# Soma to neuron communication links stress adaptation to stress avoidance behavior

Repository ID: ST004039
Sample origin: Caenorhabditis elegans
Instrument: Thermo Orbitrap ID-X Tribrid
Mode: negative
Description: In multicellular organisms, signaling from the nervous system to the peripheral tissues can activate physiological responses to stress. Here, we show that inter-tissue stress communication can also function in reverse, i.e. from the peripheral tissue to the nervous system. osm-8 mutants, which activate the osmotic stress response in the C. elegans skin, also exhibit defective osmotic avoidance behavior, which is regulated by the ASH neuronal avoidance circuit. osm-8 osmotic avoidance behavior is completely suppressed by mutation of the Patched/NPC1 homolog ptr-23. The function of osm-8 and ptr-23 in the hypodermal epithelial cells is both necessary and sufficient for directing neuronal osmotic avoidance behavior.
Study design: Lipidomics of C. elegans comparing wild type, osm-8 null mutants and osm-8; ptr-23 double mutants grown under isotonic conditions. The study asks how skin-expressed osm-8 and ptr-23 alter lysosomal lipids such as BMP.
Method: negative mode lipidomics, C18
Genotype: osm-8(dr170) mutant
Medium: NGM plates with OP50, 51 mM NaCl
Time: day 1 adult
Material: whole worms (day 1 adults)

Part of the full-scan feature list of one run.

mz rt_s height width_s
551.307 784 4.7e4 32
573.328 784 4.5e4 93
411.275 784 4.1e4 17
511.400 784 3.7e4 11
810.526 786 1.8e5 12
355.285 786 1.3e5 29
900.593 786 8.4e4 11
1488.101 786 8.4e4 6
545.333 786 5.3e4 34
561.328 786 5.3e4 32
469.316 786 4.6e4 24
433.280 786 4.5e4 27
427.342 786 4.4e4 40
314.132 786 4.3e4 24
467.337 786 4.1e4 14
461.312 786 3.9e4 35
490.273 786 3.7e4 9
309.134 786 3.7e4 29
772.549 787 1.9e5 9
397.186 787 1.0e5 35
314.010 787 6.8e4 29
478.237 787 5.2e4 44
383.316 787 4.6e4 26
459.187 787 4.4e4 87
607.333 787 4.3e4 18
267.160 787 4.3e4 9
857.552 789 8.7e4 12
395.316 789 5.4e4 23
353.306 789 5.1e4 50
499.327 789 4.6e4 31
471.332 789 4.5e4 15
355.212 790 8.1e4 58
880.606 790 7.8e4 11
495.478 790 7.7e4 8
513.270 790 4.7e4 203
284.122 790 4.4e4 102
455.301 790 4.3e4 31
281.176 790 4.3e4 75
489.306 790 4.2e4 14
603.302 790 4.1e4 44
483.369 790 3.9e4 21
501.270 792 9.0e4 335
405.249 792 5.7e4 37
425.290 792 5.4e4 99
409.332 792 4.7e4 23
253.181 792 4.6e4 55
381.301 792 4.2e4 34
453.358 792 3.7e4 21
705.316 793 1.0e5 26
645.295 793 6.6e4 24
270.215 793 4.8e4 17
415.160 793 4.7e4 107
425.218 793 4.2e4 44
906.622 793 3.8e4 9
718.314 795 1.8e5 9
820.562 795 4.6e4 14
513.307 795 4.6e4 24
527.504 796 9.4e4 8
1008.611 796 5.9e4 18
254.220 796 5.1e4 31
389.145 796 4.8e4 38
273.978 796 4.6e4 12
847.581 798 9.2e4 17
685.504 798 8.6e4 12
445.171 798 4.5e4 11
859.650 799 1.7e5 9
822.526 799 7.0e4 9
766.538 799 6.8e4 14
575.271 799 4.1e4 35
392.200 799 3.6e4 34
690.507 801 2.2e5 9
344.179 801 4.6e4 31
487.379 801 4.1e4 15
851.648 804 2.3e5 11
481.229 804 4.6e4 30
774.565 804 4.4e4 9
429.285 804 4.4e4 18
299.006 804 4.1e4 27
619.443 805 6.9e4 6
281.103 805 3.8e4 27
490.273 805 3.6e4 17
762.543 807 2.5e5 8
727.528 807 1.6e5 9
860.541 807 9.5e4 9
894.622 807 7.2e4 12
457.426 807 7.0e4 9
849.527 807 6.5e4 12
744.555 807 6.0e4 20
705.316 807 5.1e4 8
852.611 809 1.9e5 11
742.539 809 9.2e4 9
543.281 809 3.9e4 14
747.554 810 8.3e4 9
317.977 810 5.0e4 20
868.606 812 2.0e5 11
772.549 812 2.0e5 12
437.306 812 9.9e4 8
736.528 812 9.1e4 9
698.512 812 7.4e4 11
798.564 812 4.9e4 11
596.526 813 8.9e4 8
674.511 813 8.0e4 11
782.570 813 6.6e4 11
673.504 813 6.2e4 40
305.023 813 5.8e4 18
756.545 815 7.8e4 9
792.554 815 5.1e4 8
810.564 816 1.5e5 9
848.541 816 1.2e5 8
281.176 816 3.7e4 14
906.622 818 1.5e5 9
628.552 818 1.1e5 9
283.256 818 4.7e4 46
436.182 818 4.4e4 18
776.580 819 2.7e5 9
952.624 819 8.2e4 9
713.288 821 2.1e5 9
626.536 821 1.9e5 8
710.313 821 1.6e5 9
723.520 821 7.0e4 9
847.580 821 4.8e4 6
453.431 821 4.0e4 8
300.117 821 4.0e4 27
393.176 821 3.9e4 26
566.515 822 8.0e4 8
295.155 822 3.6e4 17
964.624 824 1.7e5 11
774.544 824 7.6e4 8
407.228 824 4.0e4 14
939.664 827 2.4e5 11
690.507 827 2.2e5 9
491.213 827 4.9e4 78
402.221 827 4.3e4 47
474.286 827 4.0e4 34
381.301 827 3.7e4 9
409.332 828 4.9e4 12
331.212 828 4.6e4 64
457.317 828 4.5e4 117
401.290 828 4.2e4 38
437.202 828 4.1e4 30
471.332 828 3.9e4 12
270.215 828 3.8e4 26
353.233 828 3.7e4 9
699.520 830 1.6e5 11
836.541 830 9.1e4 8
371.280 830 8.9e4 30
662.512 830 7.3e4 6
469.353 830 5.6e4 52
453.234 830 5.4e4 87
328.257 830 4.8e4 18
543.317 830 4.1e4 20
413.290 831 7.0e4 30
420.232 831 5.4e4 81
577.323 831 5.1e4 82
373.259 831 4.1e4 44
483.368 831 4.1e4 12
297.097 831 4.1e4 44
461.312 831 3.9e4 17
770.569 833 2.7e5 9
798.526 833 2.2e5 15
459.260 833 1.4e5 163
367.285 833 1.0e5 27
373.223 833 1.0e5 172
813.528 833 6.5e4 9
427.270 833 6.0e4 37
357.264 833 5.9e4 29
416.022 833 5.4e4 91
471.296 833 5.1e4 44
345.119 833 5.0e4 79
499.327 833 4.7e4 44
383.316 833 4.5e4 40
589.286 833 4.3e4 21
436.227 833 4.2e4 27
367.176 833 4.0e4 40
557.333 833 3.9e4 14
520.284 833 3.6e4 15
773.570 834 2.7e5 9
806.590 834 2.4e5 9
1460.069 834 2.4e5 8
545.457 834 2.2e5 9
415.233 834 2.1e5 119
489.270 834 1.3e5 120
399.202 834 1.3e5 688
385.223 834 1.1e5 88
289.093 834 6.9e4 291
455.228 834 6.8e4 44
906.544 834 6.2e4 11
561.328 834 5.5e4 94
543.353 834 4.5e4 18
439.306 834 4.2e4 30
411.275 834 4.2e4 29
459.187 834 3.8e4 21
1486.085 836 1.9e5 8
503.249 836 1.1e5 469
311.259 836 8.4e4 90
387.275 836 7.2e4 29
390.185 836 7.0e4 117
559.312 836 6.9e4 58
467.374 836 6.3e4 40
447.187 836 6.0e4 105
